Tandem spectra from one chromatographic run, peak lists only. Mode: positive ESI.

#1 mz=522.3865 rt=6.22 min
dominant [70-100%] at m/z 522.382.
minor [10-30%] at m/z 144.061 162.127 184.078 236.151 252.946 352.143 387.299 388.903 399.365 399.779 413.815 440.335 444.860 446.793 447.938.
trace [0-10%] at m/z 128.951 143.086 144.104 150.964 162.107 167.080 186.982 213.042 223.910 304.937 308.107 315.077 321.139 350.121 400.925 412.844 423.830 424.465 426.838 520.877.

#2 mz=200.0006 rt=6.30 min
dominant [70-100%] at m/z 122.948 140.961.
major [30-70%] at m/z 114.090 134.951 138.952 148.977 156.961 158.973 174.971 176.980.
minor [10-30%] at m/z 101.950 102.090 103.056 113.961 119.963 120.955 128.955 132.964 133.968 135.945 143.083 146.983 150.956 150.981 159.968 160.971 161.960 166.941 166.959 166.998 171.959 175.970 177.979 185.104 188.977 194.988.

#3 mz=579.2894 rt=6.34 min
dominant [70-100%] at m/z 353.267.
minor [10-30%] at m/z 115.039 149.025 230.995 249.002 341.050 354.269.
trace [0-10%] at m/z 123.032 135.000 167.026 171.019 175.047 201.058 206.989 207.080 212.983 223.058 242.088 250.006 277.019 325.031 342.056 355.280 357.138 364.905 371.271 372.262 381.253 397.287 434.889 434.972 450.461 505.079 526.716 543.296 579.286.

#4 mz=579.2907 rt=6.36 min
dominant [70-100%] at m/z 353.268.
minor [10-30%] at m/z 127.039 230.997 249.007 341.051 354.270.
trace [0-10%] at m/z 104.109 115.037 145.046 149.024 213.034 213.996 250.008 251.006 264.967 266.274 281.014 301.136 312.268 313.271 321.171 323.047 327.166 359.059 366.652 380.864 395.291 413.273 415.935 446.285 447.492 464.923 499.068 519.241 527.260 561.269.

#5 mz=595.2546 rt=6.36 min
dominant [70-100%] at m/z 595.247.
major [30-70%] at m/z 357.022 375.031.
minor [10-30%] at m/z 98.976 141.001 182.997 190.070 246.958 246.980 264.971 282.982 300.988 313.201 332.236 369.228 376.048 387.249 535.215 559.775 577.235.
trace [0-10%] at m/z 126.975 127.040 144.068 266.967 267.292 295.195 306.029 310.978 374.086 374.936 479.013 483.173 507.228 529.112 592.355 593.584.

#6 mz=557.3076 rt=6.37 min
dominant [70-100%] at m/z 239.238 313.275.
minor [10-30%] at m/z 95.087 95.102 104.105 105.111 109.114 137.134 201.000 240.243 252.007 257.246 260.786 261.159 270.929 279.044 314.285 330.986 331.289 339.193 344.167 354.151 355.707 357.150 358.083 413.082 416.377 420.289 433.208 433.264 463.534 465.297 467.743 471.136 508.524 526.323.

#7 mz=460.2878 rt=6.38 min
dominant [70-100%] at m/z 176.994 417.238.
major [30-70%] at m/z 418.242.
minor [10-30%] at m/z 120.969 145.999 337.272 399.224.
trace [0-10%] at m/z 121.974 136.017 136.932 177.997 179.001 179.971 192.959 195.003 210.966 211.974 216.986 228.974 266.284 267.012 308.943 338.278 346.952 367.216 370.848 384.199 400.223 415.185 419.245 428.245 433.206 434.204 436.209 451.221 452.218.

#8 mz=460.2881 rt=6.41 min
dominant [70-100%] at m/z 176.993 417.236.
minor [10-30%] at m/z 120.967 145.998 195.005 418.239.
trace [0-10%] at m/z 107.966 131.086 158.980 161.960 164.015 239.084 239.900 267.286 282.893 284.290 290.997 301.136 329.087 333.928 337.275 338.275 338.358 343.845 348.956 355.185 364.988 366.987 370.036 390.796 399.242 432.501 433.191 433.943 436.159 451.205.

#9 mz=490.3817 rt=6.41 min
dominant [70-100%] at m/z 104.108.
major [30-70%] at m/z 132.103.
trace [0-10%] at m/z 91.057 101.028 105.111 133.106 215.025 237.110 251.084 298.916 313.272 331.213 446.381 452.071.

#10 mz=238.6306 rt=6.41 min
dominant [70-100%] at m/z 118.922 136.932.
major [30-70%] at m/z 154.943.
minor [10-30%] at m/z 95.086 116.935 119.021 120.917 123.989 127.010 128.951 136.061 137.931 138.060 138.926 140.927 144.066 149.909 161.105 162.005 162.955 167.919 174.936 176.951 179.997 193.974 195.071 198.182 198.973 200.929 205.919 206.977 208.066 210.970 213.926 218.085 225.964.

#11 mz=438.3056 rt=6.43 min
dominant [70-100%] at m/z 266.284.
major [30-70%] at m/z 284.295.
minor [10-30%] at m/z 155.010 267.289.
trace [0-10%] at m/z 97.110 98.989 104.113 124.025 125.000 142.028 149.133 160.116 173.101 179.973 200.991 240.267 250.936 255.942 258.886 259.110 263.095 268.293 285.296 286.307 295.195 297.277 307.115 318.921 320.900 326.892 343.413 355.260 368.858 421.288 436.031 436.276.

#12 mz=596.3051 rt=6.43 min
dominant [70-100%] at m/z 208.000.
major [30-70%] at m/z 389.306.
minor [10-30%] at m/z 120.968 146.983 411.288 535.281 536.279.
trace [0-10%] at m/z 104.110 106.057 110.022 121.100 129.069 131.089 133.105 135.119 145.099 159.118 165.123 173.134 184.074 195.135 209.002 210.005 212.994 265.038 282.041 324.891 372.238 385.288 390.312 412.287 491.238 507.217 508.223 509.270 594.348.

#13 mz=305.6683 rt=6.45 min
dominant [70-100%] at m/z 184.075 240.100.
major [30-70%] at m/z 104.106 112.994 136.933 158.041 162.947 181.024 192.961 210.970 217.088 241.103 267.988.
minor [10-30%] at m/z 108.052 128.991 131.002 135.044 150.024 154.942 160.086 161.130 166.063 167.090 168.088 225.922 226.013 228.975 230.975 233.946 247.993 251.107 252.139 263.904 265.109 282.117 302.055.

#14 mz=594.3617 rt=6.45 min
dominant [70-100%] at m/z 146.983 207.999.
major [30-70%] at m/z 389.307 535.278.
minor [10-30%] at m/z 104.123 110.020 120.967 135.118 184.075 227.183 284.985 311.740 373.859 387.236 411.285 412.286 428.822 442.265 493.176 536.274 536.284 537.282 592.357.
trace [0-10%] at m/z 189.990 200.061 201.031 203.011 260.943 264.196 300.984 311.259 371.246 491.260 509.273 517.081 525.229.

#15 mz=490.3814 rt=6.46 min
dominant [70-100%] at m/z 104.109 132.102.
minor [10-30%] at m/z 105.108 123.041 147.957 173.002 182.790 272.894 284.874 300.904 305.882 312.915 320.961 332.868 351.116 352.875 354.904 355.857 357.164 359.828 365.144 371.223 387.166 393.839 396.145 400.009 401.180 404.711 404.851 417.864 421.117 428.356 433.789 434.067 451.195 465.056.

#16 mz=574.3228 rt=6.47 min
dominant [70-100%] at m/z 184.074.
major [30-70%] at m/z 389.305.
minor [10-30%] at m/z 390.306.
trace [0-10%] at m/z 93.077 104.105 106.049 109.064 123.122 125.003 129.005 131.082 133.101 136.122 146.981 147.121 173.024 177.171 185.075 205.202 208.003 221.188 242.042 276.099 303.153 315.269 359.353 363.117 365.307 367.289 369.340 391.320 417.177 433.968 512.270 523.000 554.392.

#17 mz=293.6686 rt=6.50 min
dominant [70-100%] at m/z 240.101.
major [30-70%] at m/z 125.001 166.066 181.026 184.077.
minor [10-30%] at m/z 112.994 125.024 128.987 130.963 131.000 136.935 139.030 158.965 169.020 180.784 192.954 193.028 198.976 201.042 201.858 207.072 214.918 214.981 230.001 231.093 232.953 241.118 245.893 252.914 258.918 259.886 269.921 271.092 289.153.

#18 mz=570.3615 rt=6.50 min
dominant [70-100%] at m/z 146.986 184.073.
major [30-70%] at m/z 365.306 389.306 511.280.
minor [10-30%] at m/z 93.071 95.011 104.111 105.070 117.058 125.003 133.101 146.959 147.986 158.973 167.078 176.999 185.074 186.017 201.155 240.095 297.274 317.384 335.195 366.309 387.289 387.358 388.300 390.864 402.293 416.166 457.823 497.144 511.436 512.287 523.227.

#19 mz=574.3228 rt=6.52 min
dominant [70-100%] at m/z 389.306.
major [30-70%] at m/z 104.112 184.075 390.310.
minor [10-30%] at m/z 121.101 129.073 133.102 155.013 173.020 185.132 315.272 403.299 572.379.
trace [0-10%] at m/z 98.987 105.110 106.054 107.093 119.086 125.000 135.118 146.106 168.010 172.129 184.122 217.213 218.206 224.125 230.156 255.001 267.194 297.261 388.298 402.303 422.363 458.138 469.207.

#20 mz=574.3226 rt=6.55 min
dominant [70-100%] at m/z 184.072 389.303.
major [30-70%] at m/z 173.021 390.305.
minor [10-30%] at m/z 86.098 104.111 107.089 112.080 129.073 155.013 157.101 159.003 161.130 186.014 199.153 203.182 215.175 216.185 219.858 225.082 231.211 259.242 275.052 297.253 366.320 374.914 393.232 393.334 413.272 446.263 455.225 470.268 513.310 517.308 534.780 552.744.

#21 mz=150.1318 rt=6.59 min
dominant [70-100%] at m/z 135.105.
major [30-70%] at m/z 134.098.
minor [10-30%] at m/z 120.082 136.108 150.129.
trace [0-10%] at m/z 94.068 106.066 107.072 108.084 109.096 118.066 122.100 122.952 132.082 148.090 148.124.

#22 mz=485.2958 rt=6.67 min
dominant [70-100%] at m/z 485.293.
minor [10-30%] at m/z 104.109 121.069 177.113 211.975 234.226 259.156 262.923 282.304 294.908 295.855 301.858 312.152 320.851 342.305 364.217 365.146 369.822 379.425 388.942 392.861 401.154 402.868 405.221 414.175 414.868 419.164 440.159 441.501 442.195 446.058 458.854 468.298 482.356 483.235 483.362.

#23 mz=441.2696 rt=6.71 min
dominant [70-100%] at m/z 441.264.
minor [10-30%] at m/z 107.968 111.079 139.135 168.937 176.990 220.930 267.295 274.913 281.178 288.931 296.893 297.878 303.191 320.162 328.910 331.115 331.210 336.876 339.233 357.142 358.891 362.843 363.852 366.415 371.166 373.162 373.241 374.247 377.036 409.252 419.245 419.334.
trace [0-10%] at m/z 277.052 344.879 356.871.

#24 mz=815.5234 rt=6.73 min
dominant [70-100%] at m/z 815.514.
minor [10-30%] at m/z 158.965 193.122 237.168 308.142 413.248 514.875 530.348 541.178 541.344 552.266 561.287 603.711 630.690 635.813 651.206 667.949 669.735 679.754 688.128 712.267 771.464 772.603 812.615 813.625.
trace [0-10%] at m/z 472.835 546.836 650.358 663.759 673.526 692.902 731.688 810.988.

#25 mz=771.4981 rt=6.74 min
dominant [70-100%] at m/z 771.490.
minor [10-30%] at m/z 203.062 227.090 353.275 428.846 450.929 577.270 616.092 645.717 664.708 665.062 692.677 728.682 736.077.
trace [0-10%] at m/z 233.946 478.168 655.219 666.844 709.704 761.398.

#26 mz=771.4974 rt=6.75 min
dominant [70-100%] at m/z 771.487.
trace [0-10%] at m/z 184.076 220.080 226.955 364.974 400.276 473.182 510.986 523.123 571.399 578.802 586.487 589.281 592.353 614.695 616.858 659.823 677.888 682.533 691.374 736.893 742.202 753.965 759.730 761.640 764.636 769.929.

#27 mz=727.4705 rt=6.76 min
dominant [70-100%] at m/z 342.839 442.387 463.273 476.768 506.068 529.277 544.795 562.727 576.807 624.837 655.678 670.668 695.425 706.427.
major [30-70%] at m/z 157.041 282.164 452.228 467.235 479.100 529.185 544.744 587.770 588.736 603.174 619.347 623.256 624.722 630.786 642.808 656.749 707.247 712.475 721.438 723.524 724.456 725.951.

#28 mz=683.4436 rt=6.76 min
dominant [70-100%] at m/z 135.000 199.033 256.299 326.180 338.882 367.174 380.344 437.183 451.200 456.168 495.079 522.804 554.856 573.242 591.051 628.429 642.309.
major [30-70%] at m/z 308.086 335.115 350.908 354.848 455.102 494.866 551.799 553.727 575.092 586.025 588.769 601.070 621.737 637.270 638.326.
minor [10-30%] at m/z 509.790.

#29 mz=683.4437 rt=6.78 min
dominant [70-100%] at m/z 683.435.
trace [0-10%] at m/z 123.080 225.163 280.932 280.955 294.207 303.136 362.931 366.142 412.864 428.880 452.215 485.819 493.022 502.287 506.117 513.292 530.353 533.916 555.147 556.761 578.433 588.156 605.229 606.743 617.362 620.789 673.279 681.639.

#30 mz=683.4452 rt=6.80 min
dominant [70-100%] at m/z 323.175 421.232 442.274 451.822 492.152 584.768 585.755 588.909.
major [30-70%] at m/z 133.092 134.102 135.053 271.155 299.925 319.195 341.171 371.155 420.868 451.209 454.101 506.932 514.768 540.757 605.263 608.764 610.744 612.324 616.250 627.043 630.756 673.408.
minor [10-30%] at m/z 540.683.

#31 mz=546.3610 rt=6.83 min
dominant [70-100%] at m/z 487.281.
minor [10-30%] at m/z 104.109 146.985 341.305 342.320 461.270 488.282.
trace [0-10%] at m/z 105.117 147.993 181.092 184.076 206.059 208.004 209.090 248.202 251.164 267.201 282.030 299.119 356.086 368.851 384.895 405.121 427.824 430.848 440.782 443.259 457.415 477.247 487.031 487.589 488.332 488.816 490.304 503.131 530.271.

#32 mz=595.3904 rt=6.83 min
dominant [70-100%] at m/z 104.105 132.082 136.082 324.888 413.265 431.439 465.018 504.283 571.552.
major [30-70%] at m/z 107.987 208.001 267.269 283.017 319.227 321.222 345.238 363.978 367.144 401.663 404.852 439.225 461.134 469.246 475.312 489.256 501.882 504.216 505.236 511.266 517.381 538.298 552.310 564.513 566.122 592.455 593.318.

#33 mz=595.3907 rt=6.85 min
dominant [70-100%] at m/z 595.383.
trace [0-10%] at m/z 104.105 131.075 168.047 208.001 221.147 319.184 321.236 337.030 364.263 365.891 367.030 371.170 371.236 382.081 433.227 436.326 443.108 466.242 471.758 472.230 473.329 474.815 487.786 489.242 493.805 513.766 516.797 517.381 531.807 537.098 539.310 545.279 547.381 557.184 593.356.

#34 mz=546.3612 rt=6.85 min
dominant [70-100%] at m/z 184.074 487.285.
major [30-70%] at m/z 104.109.
minor [10-30%] at m/z 146.981 176.996 209.007 364.288 381.311 443.260 461.270 488.284.
trace [0-10%] at m/z 115.956 133.086 147.993 154.939 157.017 194.932 200.958 207.995 270.312 301.133 341.307 344.300 363.291 364.913 377.849 382.828 388.919 400.220 444.270 444.848 445.318 447.804 448.786 455.102 480.081.

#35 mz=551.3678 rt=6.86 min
dominant [70-100%] at m/z 184.075.
trace [0-10%] at m/z 104.110 124.092 125.005 125.999 127.006 137.061 137.133 183.906 185.076 186.076 301.126 301.150 313.141 339.296 341.310 342.301 342.894 357.970 367.322 370.841 371.176 371.370 382.306 382.836 386.885 440.226 441.488 443.254 450.833 461.267 469.125 490.278 533.389 548.280 549.295.

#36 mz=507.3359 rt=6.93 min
dominant [70-100%] at m/z 303.187 325.224 353.353 368.888 443.983.
major [30-70%] at m/z 104.107 173.138 184.071 198.968 198.987 203.104 232.090 240.925 287.146 302.903 326.241 335.180 341.212 342.194 345.079 346.793 348.329 356.924 381.190 384.188 393.855 394.847 399.420 401.978 403.847 406.969 410.195 440.000 465.159 470.121 504.354.

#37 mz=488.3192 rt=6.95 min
dominant [70-100%] at m/z 445.270.
major [30-70%] at m/z 176.992 446.270.
minor [10-30%] at m/z 120.968 146.001 195.002 365.304 427.264 447.279.
trace [0-10%] at m/z 148.936 158.977 162.947 174.952 177.994 200.081 205.015 210.968 216.902 221.028 258.880 277.181 285.140 290.929 292.942 294.320 312.323 313.320 348.295 366.306 367.315 428.254 440.539 444.224 447.066 458.930 461.230.

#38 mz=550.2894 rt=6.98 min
dominant [70-100%] at m/z 443.222 479.250 504.278.
major [30-70%] at m/z 184.074 461.228 462.243 505.278.
minor [10-30%] at m/z 104.111 112.992 161.965 174.944 179.975 192.959 197.984 209.997 230.960 238.937 246.056 254.006 298.897 360.089 364.160 367.322 385.839 406.222 443.261 444.227 449.236 480.249 480.368 490.797 498.494 506.291 510.282 522.306 523.297.

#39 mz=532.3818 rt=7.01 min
dominant [70-100%] at m/z 473.301.
major [30-70%] at m/z 474.299.
minor [10-30%] at m/z 104.110 105.111 123.045 146.984 197.036 198.976 218.985 289.969 332.167 334.146 337.893 353.922 356.909 418.353 427.265 433.956 436.983 472.290 473.878 474.351.
trace [0-10%] at m/z 191.018 195.931 264.025 323.193 383.381 397.113 402.840 416.844 425.806 429.271 465.172 471.288 475.307 485.179.

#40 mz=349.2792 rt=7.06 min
dominant [70-100%] at m/z 179.144.
minor [10-30%] at m/z 93.071 109.067 123.079 180.147 193.153 213.885 229.942 244.927 251.206 254.890 260.924 275.197 293.208 349.278.
trace [0-10%] at m/z 107.052 119.086 124.083 128.901 133.104 135.120 143.072 192.153 194.161 210.916 211.847 227.961 234.958 239.091 260.882 265.149 268.161 270.071 274.877 290.247 337.890.

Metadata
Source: Acropora yongei
MS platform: maXis
Preparation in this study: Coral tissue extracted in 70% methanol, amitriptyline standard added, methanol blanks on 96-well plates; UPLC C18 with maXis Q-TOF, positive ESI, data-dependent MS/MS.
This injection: method: C18 UPLC, positive ESI, maXis Q-TOF; material: coral tissue extract; extract: 70% methanol
Title: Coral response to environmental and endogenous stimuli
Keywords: coral, bleaching, growth, ontogeny
Accession: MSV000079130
